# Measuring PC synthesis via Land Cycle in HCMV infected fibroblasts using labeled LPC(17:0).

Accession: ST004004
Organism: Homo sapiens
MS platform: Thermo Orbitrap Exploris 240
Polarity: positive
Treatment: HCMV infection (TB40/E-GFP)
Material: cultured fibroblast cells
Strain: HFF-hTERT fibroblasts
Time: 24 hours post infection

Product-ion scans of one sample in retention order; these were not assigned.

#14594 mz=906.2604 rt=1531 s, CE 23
[877.2494,1000]  [744.6732,932]  [458.0782,917]  [268.0535,900]  [241.1291,958]
[95.1095,911]

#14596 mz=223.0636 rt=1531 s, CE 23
[223.0638,1000]  [138.0868,170]  [104.9999,137]

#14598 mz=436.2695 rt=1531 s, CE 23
[362.9879,895]  [348.8775,1000]  [215.9207,854]  [58.0094,849]  [52.9172,870]

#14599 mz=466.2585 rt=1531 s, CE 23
[417.2876,752]  [314.4246,914]  [273.7194,721]  [272.6752,1000]  [269.9393,746]
[111.7303,795]  [109.4237,936]  [100.3970,741]  [93.4681,749]  [90.6050,715]
[64.7031,747]  [63.3965,704]  [59.3426,750]  [57.7757,771]

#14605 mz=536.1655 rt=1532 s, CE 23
[416.7469,215]  [415.0375,413]  [371.6825,238]  [310.8451,189]  [299.0620,1000]
[281.0526,230]  [135.9845,232]  [104.9774,217]  [57.0069,202]

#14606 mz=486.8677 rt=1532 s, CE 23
[479.2800,914]  [427.3391,923]  [272.3502,962]  [167.7533,808]  [167.3720,976]
[158.8627,844]  [138.1921,831]  [106.5337,826]  [103.4942,969]  [103.1669,1000]
[99.3971,890]  [89.8519,921]  [85.2372,829]  [72.5800,840]  [70.6505,874]
[53.3433,856]

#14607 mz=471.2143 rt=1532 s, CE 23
[471.2144,1000]  [401.2903,170]  [249.2790,170]  [225.7850,190]  [118.0038,164]
[86.0412,143]  [65.0132,149]  [63.9828,180]  [61.9405,158]

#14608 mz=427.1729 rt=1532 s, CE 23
[427.1719,1000]  [381.8582,151]  [217.8078,158]  [159.9833,170]  [155.8168,151]
[115.8555,147]  [95.9417,149]  [88.9162,147]  [77.9593,156]

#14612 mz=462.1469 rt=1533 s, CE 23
[314.2618,829]  [222.2074,839]  [142.8690,779]  [113.0275,879]  [67.9042,859]
[55.9053,1000]

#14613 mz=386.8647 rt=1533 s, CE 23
[272.2492,1000]  [249.1568,931]  [122.1182,997]  [78.9104,991]

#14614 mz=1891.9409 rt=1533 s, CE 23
[1715.8986,754]  [1653.7035,1000]  [1140.8553,739]  [1028.0099,904]  [724.0558,700]
[704.0055,844]  [503.7392,663]  [449.6942,648]  [445.8277,772]

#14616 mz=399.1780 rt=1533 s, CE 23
[399.1777,1000]  [365.7526,26]  [263.1939,25]  [128.0361,21]  [88.9781,24]
[59.9518,21]

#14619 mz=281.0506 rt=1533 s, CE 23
[281.0500,1000]  [209.8136,542]  [207.5727,459]  [168.5008,411]  [167.2303,415]
[165.7164,389]  [128.3901,399]  [91.4802,414]  [87.2298,441]  [70.6108,442]
[60.3839,474]  [52.8004,492]

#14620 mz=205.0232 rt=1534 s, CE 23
[205.0229,1000]  [193.2197,149]  [88.9780,183]  [59.9816,119]

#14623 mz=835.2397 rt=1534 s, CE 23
[811.9290,952]  [413.6786,921]  [282.1044,889]  [230.7499,885]  [180.8119,1000]
[167.8130,913]

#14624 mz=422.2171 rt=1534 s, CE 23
[400.7935,982]  [204.8752,933]  [165.2473,943]  [159.5675,920]  [100.1605,1000]
[78.2969,998]  [70.2083,926]  [69.8586,821]  [64.9389,874]

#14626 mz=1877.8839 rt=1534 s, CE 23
[615.4682,908]  [391.4753,1000]  [295.2386,965]  [251.9543,838]  [163.0001,968]
[153.6594,856]

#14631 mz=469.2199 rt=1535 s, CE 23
[469.2197,1000]  [428.4053,288]  [311.3722,281]  [260.3148,269]  [185.9282,352]
[101.0628,265]  [101.0190,274]  [91.9022,246]  [89.9500,274]  [72.8874,281]

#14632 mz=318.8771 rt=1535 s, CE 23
[157.2858,852]  [155.0373,799]  [152.6352,1000]  [144.4454,811]  [131.0157,827]
[115.9365,815]  [89.3787,743]  [71.3102,893]  [52.7310,915]  [51.6047,851]

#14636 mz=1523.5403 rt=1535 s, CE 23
[838.9537,863]  [832.1187,1000]  [793.7039,994]  [247.2196,879]  [206.4814,769]
[197.3036,809]  [167.7063,757]  [160.9519,783]

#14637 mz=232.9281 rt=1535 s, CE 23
[101.9980,945]  [86.9385,938]  [81.8919,921]  [50.9910,1000]

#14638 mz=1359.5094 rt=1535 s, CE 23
[1287.9841,839]  [1256.1781,1000]  [1133.9509,794]  [1083.8647,765]  [1020.4788,798]
[250.8997,878]  [220.9400,767]  [172.1080,758]

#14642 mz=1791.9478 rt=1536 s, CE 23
[1521.3446,911]  [730.7021,1000]  [637.1134,928]  [449.0262,763]  [352.2065,783]
[302.2208,824]  [240.3296,779]  [194.4370,745]  [179.2669,844]  [175.6360,758]
[165.5677,767]  [151.5741,936]

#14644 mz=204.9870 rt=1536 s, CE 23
[204.9868,1000]  [120.1175,129]  [88.9782,310]  [84.9599,130]  [46.0544,89]

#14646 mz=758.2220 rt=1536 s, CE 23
[758.2190,81]  [503.1079,564]  [464.2469,44]  [450.1712,39]  [429.0885,632]
[415.0371,361]  [373.0850,40]  [369.1229,62]  [359.0289,428]  [355.0702,507]
[344.3854,41]  [341.0180,69]  [299.0618,1000]  [295.1034,93]  [281.0509,306]
[239.0946,240]  [225.0429,107]  [221.0847,104]  [167.0555,116]  [149.0447,64]
[143.1245,44]  [85.9836,45]  [80.9481,38]

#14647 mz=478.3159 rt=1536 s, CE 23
[354.9205,843]  [123.8666,865]  [119.8479,1000]  [106.9357,888]  [103.8917,854]
[64.0355,849]  [63.9827,882]

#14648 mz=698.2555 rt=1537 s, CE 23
[511.2353,1000]  [405.4880,927]  [306.9767,902]  [95.1127,927]

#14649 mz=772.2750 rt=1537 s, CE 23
[613.0548,713]  [575.3240,674]  [434.7669,650]  [434.1902,708]  [423.8675,639]
[384.0611,667]  [295.3176,1000]  [81.9802,722]

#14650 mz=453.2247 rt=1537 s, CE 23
[453.2241,1000]  [442.8303,263]  [386.3997,251]  [318.3109,270]  [299.2382,291]
[202.0657,441]  [178.1639,280]  [118.9617,316]  [55.9588,275]

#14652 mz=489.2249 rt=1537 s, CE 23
[489.2250,1000]  [429.9280,65]  [122.8729,61]  [93.9129,73]  [83.0021,62]
[75.9833,71]  [55.9953,65]

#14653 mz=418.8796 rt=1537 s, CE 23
[329.0246,1000]  [309.3869,801]  [66.4512,853]  [59.3055,979]  [55.8837,825]

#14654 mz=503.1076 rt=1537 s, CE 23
[497.3042,284]  [415.0365,972]  [299.0619,1000]  [281.0523,520]  [274.3336,330]
[238.2539,266]  [190.2066,283]  [149.0447,307]  [119.8964,277]

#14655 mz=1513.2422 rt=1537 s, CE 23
[1452.7197,1000]  [1292.6951,983]  [1247.8506,922]  [529.3481,817]  [397.4049,822]
[358.1730,892]  [253.2968,820]  [248.1237,979]  [207.0424,790]  [193.4187,792]
[171.7644,950]  [158.7608,717]  [156.0232,876]

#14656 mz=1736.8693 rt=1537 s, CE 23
[1174.1018,1000]  [1115.4736,890]  [938.7240,918]  [881.7100,789]  [778.3921,922]
[608.5439,855]  [581.1257,842]  [277.3211,773]  [258.7970,826]  [251.3772,766]

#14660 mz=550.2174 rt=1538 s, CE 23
[472.8213,889]  [464.2823,992]  [249.7551,971]  [143.9069,1000]  [89.0890,855]
[85.0925,957]

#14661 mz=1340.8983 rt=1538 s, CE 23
[973.3492,762]  [837.5144,846]  [710.7055,1000]  [665.0135,904]  [636.7150,868]
[616.6423,829]  [601.3799,770]  [520.9092,771]  [320.3389,794]  [290.0753,793]

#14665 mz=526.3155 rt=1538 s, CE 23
[440.0432,1000]  [165.0449,879]  [123.6716,859]  [108.1019,898]  [100.7900,781]

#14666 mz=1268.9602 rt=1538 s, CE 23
[992.3324,1000]  [603.2662,966]  [586.5656,860]  [486.9406,873]  [408.7529,736]
[332.0798,755]  [308.0015,792]  [251.0460,747]  [227.2569,758]  [219.7514,760]
[177.0837,972]

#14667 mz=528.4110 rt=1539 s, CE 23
[396.2609,685]  [286.7210,876]  [258.7637,613]  [202.0657,1000]  [96.8845,622]

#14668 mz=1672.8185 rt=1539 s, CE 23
[1536.6589,772]  [1380.0652,838]  [1114.3062,1000]  [926.3262,750]  [501.0217,861]
[334.1171,882]  [327.3114,712]  [313.9853,678]  [306.7334,826]  [195.7588,685]
[160.7584,785]
